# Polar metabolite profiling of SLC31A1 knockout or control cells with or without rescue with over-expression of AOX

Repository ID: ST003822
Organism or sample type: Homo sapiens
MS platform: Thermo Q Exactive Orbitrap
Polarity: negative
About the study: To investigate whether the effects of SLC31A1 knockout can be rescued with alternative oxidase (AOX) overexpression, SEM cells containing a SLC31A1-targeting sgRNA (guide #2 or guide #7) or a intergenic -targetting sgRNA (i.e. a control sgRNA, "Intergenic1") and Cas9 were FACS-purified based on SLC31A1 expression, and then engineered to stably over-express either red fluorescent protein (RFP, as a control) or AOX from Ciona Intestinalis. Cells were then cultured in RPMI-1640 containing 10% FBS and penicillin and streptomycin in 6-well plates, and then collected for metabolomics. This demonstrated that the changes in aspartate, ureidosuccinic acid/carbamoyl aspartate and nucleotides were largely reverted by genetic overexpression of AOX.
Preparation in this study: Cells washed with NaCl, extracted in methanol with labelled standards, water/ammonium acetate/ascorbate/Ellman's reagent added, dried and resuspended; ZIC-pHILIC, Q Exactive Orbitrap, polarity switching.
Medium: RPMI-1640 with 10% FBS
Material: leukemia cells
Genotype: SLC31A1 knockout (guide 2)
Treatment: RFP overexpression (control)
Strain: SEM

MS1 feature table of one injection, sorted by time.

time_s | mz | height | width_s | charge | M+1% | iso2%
512 | 489.088 | 1.0e5 | 4 | - | - | -
512 | 110.991 | 9.6e4 | 7 | - | - | -
512 | 607.940 | 9.2e4 | 30 | - | - | -
512 | 451.023 | 8.9e4 | 10 | - | - | -
512 | 513.089 | 8.6e4 | 16 | - | - | -
512 | 118.999 | 8.2e4 | 6 | - | - | -
512 | 276.988 | 8.1e4 | 6 | - | - | -
513 | 163.074 | 7.7e5 | 13 | - | - | -
513 | 357.068 | 5.5e5 | 12 | - | - | -
513 | 91.022 | 3.6e5 | 37 | - | - | -
513 | 164.982 | 3.4e5 | 9 | - | - | -
513 | 191.039 | 1.6e5 | 7 | - | - | -
513 | 109.041 | 1.5e5 | 9 | - | - | -
513 | 100.988 | 1.0e5 | 6 | - | - | -
513 | 129.056 | 1.0e5 | 6 | - | - | -
513 | 238.065 | 9.5e4 | 7 | - | - | -
513 | 139.051 | 9.5e4 | 9 | - | - | -
513 | 248.050 | 9.4e4 | 13 | - | - | -
513 | 381.031 | 8.6e4 | 6 | - | - | -
514 | 438.094 | 9.0e4 | 13 | - | - | -
515 | 333.047 | 3.8e5 | 18 | - | - | -
515 | 266.060 | 3.7e5 | 16 | - | - | -
515 | 143.108 | 2.6e5 | 28 | - | - | -
515 | 242.080 | 2.0e5 | 10 | - | - | -
515 | 205.036 | 2.0e5 | 6 | - | - | -
515 | 136.040 | 1.9e5 | 31 | - | - | -
515 | 269.014 | 1.8e5 | 16 | - | - | -
515 | 93.035 | 1.7e5 | 30 | - | - | -
515 | 460.078 | 1.6e5 | 16 | - | - | -
515 | 228.000 | 1.4e5 | 9 | - | - | -
515 | 383.986 | 1.3e5 | 12 | - | - | -
515 | 379.051 | 1.3e5 | 16 | - | - | -
515 | 437.081 | 1.3e5 | 18 | - | - | -
515 | 199.991 | 1.2e5 | 12 | - | - | -
515 | 380.091 | 1.1e5 | 24 | - | - | -
515 | 301.057 | 1.1e5 | 6 | - | - | -
515 | 227.202 | 9.6e4 | 9 | - | - | -
515 | 497.096 | 9.2e4 | 7 | - | - | -
515 | 445.100 | 9.0e4 | 12 | - | - | -
515 | 293.176 | 8.8e4 | 6 | - | - | -
515 | 469.081 | 8.5e4 | 6 | - | - | -
515 | 112.999 | 8.1e4 | 6 | - | - | -
516 | 439.149 | 5.6e5 | 9 | 1 | 17 | -
516 | 383.047 | 4.8e5 | 9 | 1 | 14 | -
516 | 383.065 | 3.6e5 | 19 | 1 | 14 | -
516 | 422.144 | 1.2e5 | 7 | - | - | -
516 | 440.094 | 8.3e4 | 7 | - | - | -
516 | 461.075 | 6.0e5 | 15 | - | - | -
516 | 223.046 | 3.6e5 | 12 | - | - | -
516 | 366.057 | 3.6e5 | 14 | - | - | -
516 | 381.085 | 2.7e5 | 7 | - | - | -
516 | 351.093 | 2.3e5 | 41 | 1 | 23 | -
516 | 193.024 | 1.7e5 | 7 | - | - | -
516 | 665.123 | 1.7e5 | 13 | - | - | -
516 | 401.057 | 1.6e5 | 7 | - | - | -
516 | 292.073 | 1.5e5 | 13 | - | - | -
516 | 127.040 | 1.4e5 | 9 | - | - | -
516 | 371.047 | 1.3e5 | 7 | - | - | -
516 | 379.069 | 1.3e5 | 7 | - | - | -
516 | 102.028 | 1.2e5 | 9 | - | - | -
516 | 420.067 | 1.0e5 | 4 | - | - | -
516 | 358.072 | 1.0e5 | 7 | - | - | -
516 | 133.041 | 9.9e4 | 6 | - | - | -
516 | 389.054 | 9.0e4 | 6 | - | - | -
516 | 465.070 | 8.7e4 | 4 | - | - | -
516 | 395.065 | 8.3e4 | 6 | - | - | -
518 | 106.996 | 4.8e5 | 39 | - | - | -
518 | 108.004 | 1.6e5 | 13 | - | - | -
518 | 309.083 | 1.6e5 | 7 | - | - | -
518 | 407.064 | 1.6e5 | 7 | - | - | -
518 | 112.004 | 1.0e5 | 13 | - | - | -
519 | 462.079 | 1.2e5 | 12 | - | - | -
519 | 241.036 | 7.9e4 | 6 | - | - | -
519 | 192.023 | 1.0e6 | 18 | - | - | -
519 | 664.120 | 8.6e5 | 12 | - | - | -
519 | 171.007 | 6.5e5 | 9 | - | - | -
519 | 88.988 | 5.0e5 | 40 | - | - | -
519 | 363.057 | 4.8e5 | 13 | - | - | -
519 | 318.097 | 4.0e5 | 10 | 1 | 6 | -
519 | 95.980 | 3.1e5 | 16 | - | - | -
519 | 92.048 | 2.1e5 | 6 | - | - | -
519 | 148.033 | 2.0e5 | 33 | - | - | -
519 | 256.096 | 1.9e5 | 9 | - | - | -
519 | 74.025 | 1.8e5 | 31 | - | - | -
519 | 90.028 | 1.6e5 | 30 | - | - | -
519 | 263.002 | 1.5e5 | 6 | - | - | -
519 | 114.020 | 1.4e5 | 10 | - | - | -
519 | 389.034 | 1.2e5 | 6 | - | - | -
519 | 390.037 | 1.1e5 | 13 | - | - | -
519 | 267.061 | 1.0e5 | 4 | - | - | -
519 | 288.045 | 1.0e5 | 4 | - | - | -
519 | 331.556 | 8.6e4 | 12 | - | - | -
519 | 402.118 | 8.4e4 | 6 | - | - | -
519 | 609.115 | 8.2e4 | 12 | - | - | -
519 | 343.077 | 7.8e4 | 7 | - | - | -
519 | 366.972 | 7.6e4 | 25 | - | - | -
520 | 319.049 | 6.6e5 | 6 | - | - | -
520 | 318.052 | 1.6e5 | 6 | - | - | -
520 | 354.996 | 9.2e4 | 10 | - | - | -
521 | 348.063 | 1.4e6 | 6 | - | - | -
521 | 347.044 | 8.5e5 | 7 | - | - | -
521 | 218.031 | 7.4e5 | 9 | - | - | -
521 | 217.036 | 5.1e5 | 12 | - | - | -
521 | 76.970 | 4.8e5 | 27 | - | - | -
521 | 197.007 | 4.4e5 | 6 | - | - | -
521 | 213.982 | 4.1e5 | 36 | - | - | -
521 | 363.038 | 4.0e5 | 9 | - | - | -
521 | 441.089 | 3.8e5 | 10 | - | - | -
521 | 127.999 | 2.9e5 | 27 | - | - | -
521 | 391.053 | 2.6e5 | 7 | - | - | -
521 | 153.019 | 2.3e5 | 30 | - | - | -
521 | 479.085 | 2.0e5 | 6 | - | - | -
521 | 371.084 | 1.9e5 | 4 | - | - | -
521 | 331.049 | 1.9e5 | 7 | - | - | -
521 | 126.020 | 1.9e5 | 16 | - | - | -
521 | 418.069 | 1.7e5 | 12 | - | - | -
521 | 411.078 | 1.6e5 | 6 | - | - | -
521 | 408.060 | 1.4e5 | 18 | - | - | -
521 | 387.058 | 1.4e5 | 4 | - | - | -
521 | 399.079 | 1.3e5 | 6 | - | - | -
521 | 382.066 | 1.3e5 | 18 | - | - | -
521 | 365.018 | 1.3e5 | 3 | - | - | -
521 | 393.068 | 1.3e5 | 4 | - | - | -
521 | 409.044 | 1.1e5 | 4 | - | - | -
521 | 468.102 | 1.1e5 | 12 | - | - | -
521 | 294.084 | 1.1e5 | 4 | - | - | -
521 | 488.076 | 1.0e5 | 10 | - | - | -
521 | 251.078 | 9.7e4 | 9 | - | - | -
521 | 273.062 | 9.4e4 | 3 | - | - | -
521 | 445.077 | 9.3e4 | 16 | - | - | -
521 | 560.095 | 9.1e4 | 9 | - | - | -
521 | 367.090 | 9.1e4 | 9 | - | - | -
521 | 362.041 | 8.9e4 | 12 | - | - | -
521 | 344.047 | 8.9e4 | 6 | - | - | -
521 | 317.033 | 8.8e4 | 4 | - | - | -
521 | 394.066 | 8.0e4 | 13 | - | - | -
522 | 353.993 | 7.2e5 | 12 | - | - | -
522 | 373.078 | 4.9e5 | 12 | 1 | 21 | -
522 | 449.075 | 4.8e5 | 7 | - | - | -
522 | 523.073 | 1.6e5 | 4 | - | - | -
522 | 448.079 | 1.0e5 | 10 | - | - | -
522 | 189.004 | 8.2e5 | 10 | - | - | -
522 | 86.001 | 5.7e5 | 4 | - | - | -
522 | 342.077 | 4.9e5 | 5 | - | - | -
522 | 175.008 | 4.6e5 | 6 | - | - | -
522 | 421.062 | 4.4e5 | 12 | - | - | -
522 | 432.128 | 4.0e5 | 7 | - | - | -
522 | 277.943 | 2.3e5 | 4 | - | - | -
522 | 477.069 | 1.5e5 | 4 | - | - | -
522 | 278.999 | 1.5e5 | 7 | - | - | -
522 | 303.072 | 1.4e5 | 4 | - | - | -
522 | 413.095 | 1.3e5 | 9 | - | - | -
523 | 429.049 | 2.8e5 | 6 | - | - | -
523 | 608.162 | 2.0e5 | 12 | - | - | -
524 | 126.003 | 9.0e5 | 10 | - | - | -
524 | 343.043 | 6.1e5 | 15 | - | - | -
524 | 456.087 | 4.0e5 | 16 | - | - | -
524 | 302.035 | 3.8e5 | 7 | - | - | -
524 | 271.004 | 3.3e5 | 9 | - | - | -
524 | 369.004 | 3.2e5 | 15 | - | - | -
524 | 262.066 | 3.2e5 | 12 | - | - | -
524 | 489.069 | 3.1e5 | 12 | - | - | -
524 | 437.021 | 2.3e5 | 12 | - | - | -
524 | 321.082 | 2.1e5 | 12 | - | - | -
524 | 349.077 | 2.1e5 | 4 | - | - | -
524 | 450.077 | 1.7e5 | 6 | - | - | -
525 | 234.992 | 2.8e5 | 10 | - | - | -
525 | 426.938 | 2.0e5 | 4 | - | - | -
527 | 361.048 | 5.4e5 | 21 | 1 | 4 | -
527 | 609.167 | 2.2e5 | 4 | - | - | -
527 | 394.017 | 2.2e5 | 4 | - | - | -
528 | 351.021 | 1.6e5 | 16 | - | - | -
528 | 86.001 | 1.6e6 | 16 | - | - | -
528 | 264.073 | 9.5e5 | 4 | - | - | -
528 | 182.010 | 6.7e5 | 27 | - | - | -
528 | 117.008 | 5.7e5 | 10 | - | - | -
528 | 128.007 | 4.4e5 | 6 | - | - | -
528 | 322.022 | 3.8e5 | 19 | - | - | -
528 | 263.041 | 3.6e5 | 4 | - | - | -
528 | 354.065 | 3.1e5 | 4 | - | - | -
528 | 363.093 | 2.8e5 | 4 | - | - | -
528 | 393.014 | 2.7e5 | 24 | - | - | -
530 | 471.071 | 8.2e5 | 9 | - | - | -
530 | 389.013 | 5.6e5 | 24 | - | - | -
530 | 619.100 | 3.0e5 | 13 | - | - | -
531 | 467.110 | 2.2e5 | 22 | - | - | -
531 | 375.003 | 8.6e5 | 19 | - | - | -
531 | 152.989 | 7.0e5 | 7 | - | - | -
531 | 253.002 | 6.8e5 | 12 | - | - | -
531 | 365.037 | 6.5e5 | 16 | - | - | -
531 | 229.977 | 5.7e5 | 6 | - | - | -
531 | 391.053 | 2.8e5 | 4 | - | - | -
532 | 472.077 | 9.6e4 | 12 | - | - | -
533 | 345.084 | 4.2e5 | 4 | - | - | -
533 | 350.049 | 4.1e5 | 6 | - | - | -
533 | 243.015 | 3.4e5 | 4 | - | - | -
533 | 535.075 | 3.0e5 | 13 | - | - | -
534 | 175.315 | 1.2e6 | 16 | - | - | -
534 | 347.060 | 1.2e6 | 9 | - | - | -
534 | 73.029 | 7.4e5 | 18 | - | - | -
534 | 334.077 | 5.5e5 | 66 | - | - | -
534 | 95.014 | 4.2e5 | 25 | - | - | -
534 | 290.089 | 2.9e5 | 4 | - | - | -
534 | 310.078 | 2.6e5 | 4 | - | - | -
535 | 259.985 | 8.6e5 | 6 | - | - | -
535 | 363.038 | 4.6e5 | 12 | - | - | -
535 | 276.988 | 4.0e5 | 6 | - | - | -
535 | 260.993 | 3.4e5 | 6 | - | - | -
535 | 426.938 | 3.1e5 | 6 | - | - | -
535 | 337.060 | 2.9e5 | 6 | - | - | -
535 | 350.977 | 2.3e5 | 6 | - | - | -
535 | 544.070 | 2.3e5 | 10 | 1 | 21 | -
535 | 351.103 | 1.5e5 | 19 | - | - | -
535 | 541.021 | 1.0e5 | 6 | - | - | -
536 | 523.092 | 1.0e6 | 12 | 1 | 25 | -
536 | 139.004 | 3.8e5 | 7 | - | - | -
536 | 440.106 | 3.1e5 | 12 | - | - | -
536 | 333.069 | 2.7e5 | 10 | - | - | -
537 | 678.141 | 1.1e5 | 13 | 1 | 39 | -
537 | 131.035 | 1.1e6 | 31 | - | - | -
537 | 175.075 | 8.4e5 | 15 | - | - | -
537 | 411.105 | 3.3e5 | 6 | - | - | -
537 | 339.960 | 3.3e5 | 15 | - | - | -
537 | 693.124 | 3.2e5 | 10 | - | - | -
538 | 174.999 | 1.6e6 | 6 | - | - | -
538 | 335.043 | 1.5e6 | 3 | - | - | -
538 | 175.005 | 1.3e6 | 6 | - | - | -
538 | 211.002 | 1.0e6 | 28 | - | - | -
538 | 838.141 | 9.5e5 | 10 | - | - | -
538 | 157.014 | 7.8e5 | 28 | - | - | -
538 | 88.988 | 4.3e5 | 6 | - | - | -
538 | 463.111 | 3.3e5 | 4 | - | - | -
538 | 380.093 | 3.0e5 | 4 | - | - | -
538 | 465.092 | 2.2e5 | 4 | - | - | -
540 | 347.044 | 5.4e5 | 18 | - | - | -
540 | 334.048 | 3.2e5 | 3 | - | - | -
540 | 307.049 | 1.2e5 | 4 | - | - | -
540 | 410.103 | 1.0e6 | 34 | - | - | -
540 | 507.080 | 6.2e5 | 15 | - | - | -
540 | 72.993 | 3.2e5 | 28 | - | - | -
540 | 246.034 | 3.0e5 | 4 | - | - | -
540 | 231.063 | 2.8e5 | 4 | - | - | -
540 | 349.043 | 2.8e5 | 4 | - | - | -
540 | 378.074 | 2.0e5 | 7 | - | - | -
540 | 451.072 | 1.9e5 | 13 | - | - | -
540 | 431.096 | 1.8e5 | 4 | - | - | -
541 | 423.079 | 6.3e5 | 22 | - | - | -
541 | 379.070 | 4.3e5 | 11 | - | - | -
541 | 663.107 | 1.3e5 | 13 | - | - | -
541 | 80.965 | 1.3e6 | 47 | - | - | -
541 | 272.089 | 5.4e5 | 64 | - | - | -
541 | 371.084 | 4.8e5 | 9 | - | - | -
541 | 301.057 | 4.1e5 | 13 | - | - | -
541 | 337.078 | 2.8e5 | 11 | - | - | -
541 | 540.054 | 2.7e5 | 15 | - | - | -
541 | 549.059 | 2.7e5 | 25 | - | - | -
541 | 386.111 | 1.8e5 | 4 | - | - | -
543 | 175.052 | 9.5e5 | 9 | - | - | -
543 | 103.004 | 5.9e5 | 25 | - | - | -
543 | 662.105 | 5.3e5 | 11 | - | - | -
543 | 291.036 | 4.4e5 | 16 | - | - | -
543 | 407.013 | 3.1e5 | 10 | - | - | -
543 | 539.125 | 2.1e5 | 4 | - | - | -
543 | 265.020 | 2.1e5 | 4 | - | - | -
543 | 307.068 | 2.0e5 | 4 | - | - | -
543 | 325.067 | 2.0e5 | 4 | - | - | -
544 | 522.014 | 8.3e4 | 15 | - | - | -
544 | 175.046 | 1.4e6 | 4 | - | - | -
544 | 131.046 | 1.3e6 | 13 | - | - | -
544 | 261.073 | 5.2e5 | 11 | - | - | -
544 | 395.085 | 3.9e5 | 4 | - | - | -
544 | 441.089 | 3.7e5 | 20 | 1 | 14 | -
544 | 113.036 | 3.5e5 | 7 | - | - | -
544 | 327.049 | 2.7e5 | 12 | 1 | 7 | -
544 | 366.069 | 2.6e5 | 6 | - | - | -
546 | 573.032 | 1.1e6 | 13 | 1 | 22 | -
546 | 408.008 | 8.5e4 | 10 | - | - | -
546 | 182.010 | 1.5e6 | 12 | - | - | -
546 | 345.058 | 1.2e6 | 16 | - | - | -
546 | 379.089 | 7.3e5 | 18 | - | - | -
546 | 176.020 | 7.3e5 | 15 | - | - | -
546 | 213.982 | 5.3e5 | 41 | - | - | -
546 | 324.066 | 4.6e5 | 9 | - | - | -
546 | 98.967 | 4.3e5 | 10 | - | - | -
546 | 291.072 | 4.0e5 | 6 | - | - | -
546 | 148.994 | 3.0e5 | 53 | - | - | -
546 | 398.003 | 2.3e5 | 7 | - | - | -
546 | 255.063 | 2.1e5 | 4 | - | - | -
546 | 350.049 | 2.0e5 | 9 | - | - | -
546 | 253.057 | 2.0e5 | 4 | - | - | -
546 | 246.023 | 1.9e5 | 4 | - | - | -
546 | 506.085 | 1.9e5 | 12 | - | - | -
546 | 96.977 | 1.9e5 | 7 | - | - | -
546 | 277.144 | 1.7e5 | 4 | - | - | -
546 | 322.981 | 1.6e5 | 4 | - | - | -
546 | 329.051 | 1.6e5 | 4 | - | - | -
546 | 424.082 | 1.5e5 | 15 | - | - | -
547 | 461.075 | 1.1e6 | 38 | - | - | -
547 | 229.977 | 1.0e6 | 11 | - | - | -
547 | 368.056 | 1.4e6 | 43 | - | - | -
547 | 393.049 | 1.3e6 | 26 | - | - | -
547 | 396.999 | 1.0e6 | 9 | - | - | -
547 | 309.019 | 7.8e5 | 12 | 1 | 9 | -
547 | 188.056 | 7.2e5 | 9 | - | - | -
547 | 287.041 | 5.4e5 | 15 | 1 | 5 | -
547 | 259.046 | 4.4e5 | 23 | - | - | -
547 | 223.046 | 4.0e5 | 4 | - | - | -
547 | 381.069 | 2.8e5 | 12 | - | - | -
547 | 463.110 | 2.0e5 | 4 | - | - | -
547 | 233.031 | 1.8e5 | 4 | - | - | -
547 | 353.010 | 1.6e5 | 7 | - | - | -
547 | 377.052 | 1.6e5 | 4 | - | - | -
547 | 279.073 | 1.5e5 | 7 | - | - | -
547 | 265.020 | 1.4e5 | 4 | - | - | -
547 | 499.095 | 1.4e5 | 19 | - | - | -
547 | 262.018 | 1.2e5 | 9 | - | - | -
549 | 88.004 | 6.2e5 | 372 | - | - | -
549 | 201.041 | 3.8e5 | 31 | - | - | -
549 | 460.079 | 2.9e5 | 37 | - | - | -
549 | 199.025 | 2.9e5 | 22 | - | - | -
549 | 231.062 | 2.5e5 | 4 | - | - | -
549 | 266.060 | 2.3e5 | 16 | - | - | -
549 | 394.053 | 1.9e5 | 12 | - | - | -
549 | 563.987 | 1.6e5 | 4 | - | - | -
549 | 365.055 | 1.5e5 | 15 | - | - | -
549 | 465.091 | 1.5e5 | 4 | - | - | -
549 | 488.074 | 1.4e5 | 19 | - | - | -
549 | 407.065 | 1.3e5 | 3 | - | - | -
549 | 433.062 | 1.1e5 | 12 | - | - | -
549 | 508.083 | 1.1e5 | 22 | - | - | -
550 | 175.049 | 7.8e5 | 9 | - | - | -
550 | 219.051 | 4.2e5 | 18 | - | - | -
550 | 122.025 | 3.9e5 | 85 | - | - | -
550 | 141.020 | 3.4e5 | 52 | - | - | -
550 | 308.981 | 1.3e5 | 4 | - | - | -
550 | 283.068 | 1.0e5 | 4 | - | - | -
551 | 279.939 | 2.0e5 | 13 | - | - | -
551 | 395.064 | 1.9e5 | 21 | - | - | -
552 | 369.057 | 3.8e5 | 22 | - | - | -
552 | 254.991 | 3.4e5 | 9 | - | - | -
552 | 392.053 | 2.8e5 | 28 | - | - | -
552 | 193.024 | 2.6e5 | 6 | - | - | -
552 | 408.060 | 2.6e5 | 12 | - | - | -
552 | 278.947 | 2.1e5 | 12 | - | - | -
552 | 143.108 | 2.0e5 | 9 | - | - | -
552 | 387.067 | 2.0e5 | 10 | - | - | -
552 | 468.100 | 1.7e5 | 18 | - | - | -
552 | 389.035 | 1.6e5 | 15 | - | - | -
552 | 497.077 | 1.4e5 | 7 | - | - | -
552 | 458.040 | 1.4e5 | 35 | - | - | -
552 | 417.067 | 1.1e5 | 9 | - | - | -
552 | 115.076 | 9.5e4 | 6 | - | - | -
553 | 361.023 | 4.1e5 | 22 | - | - | -
553 | 221.031 | 4.0e5 | 13 | - | - | -
553 | 170.010 | 3.1e5 | 19 | - | - | -
553 | 317.033 | 1.9e5 | 12 | - | - | -
553 | 142.015 | 1.7e5 | 9 | - | - | -
553 | 233.031 | 1.5e5 | 16 | - | - | -
553 | 355.052 | 1.2e5 | 7 | - | - | -
553 | 281.052 | 1.2e5 | 27 | - | - | -
553 | 327.034 | 1.0e5 | 16 | - | - | -
553 | 515.088 | 1.0e5 | 16 | - | - | -
553 | 307.049 | 1.0e5 | 4 | - | - | -
554 | 292.068 | 6.7e5 | 18 | 1 | 7 | -
554 | 593.119 | 1.0e5 | 36 | - | - | -
555 | 337.042 | 6.0e5 | 13 | - | - | -
555 | 197.007 | 5.0e5 | 22 | - | - | -
555 | 139.004 | 3.9e5 | 30 | - | - | -
555 | 135.056 | 3.7e5 | 15 | - | - | -
555 | 331.032 | 2.7e5 | 11 | - | - | -
555 | 345.083 | 2.5e5 | 12 | - | - | -
555 | 140.983 | 2.4e5 | 6 | - | - | -
555 | 682.133 | 2.3e5 | 13 | 1 | 23 | -
555 | 279.061 | 2.3e5 | 30 | - | - | -
555 | 265.020 | 2.2e5 | 10 | - | - | -
555 | 145.051 | 1.8e5 | 46 | - | - | -
555 | 285.025 | 1.3e5 | 7 | - | - | -
555 | 575.108 | 1.2e5 | 27 | - | - | -
555 | 115.040 | 1.2e5 | 6 | - | - | -
555 | 421.101 | 1.1e5 | 4 | - | - | -
555 | 294.055 | 1.0e5 | 4 | - | - | -
555 | 539.124 | 9.5e4 | 4 | - | - | -
556 | 112.988 | 1.5e6 | 6 | - | - | -
556 | 219.176 | 2.7e5 | 7 | - | - | -
556 | 130.015 | 2.6e5 | 31 | - | - | -
556 | 361.078 | 2.1e5 | 14 | - | - | -
556 | 201.982 | 1.8e5 | 9 | - | - | -
556 | 402.049 | 1.5e5 | 4 | - | - | -
556 | 232.046 | 1.4e5 | 4 | - | - | -
556 | 246.023 | 1.3e5 | 9 | - | - | -
556 | 427.074 | 1.3e5 | 10 | - | - | -
556 | 121.041 | 1.1e5 | 9 | - | - | -
556 | 243.051 | 1.1e5 | 4 | - | - | -
556 | 362.110 | 1.0e5 | 4 | - | - | -
556 | 352.015 | 8.7e4 | 4 | - | - | -
557 | 251.041 | 3.8e5 | 25 | - | - | -
558 | 319.080 | 2.3e5 | 15 | - | - | -
558 | 256.237 | 1.5e5 | 7 | - | - | -
558 | 406.071 | 1.2e5 | 4 | - | - | -
558 | 366.971 | 1.1e5 | 4 | - | - | -
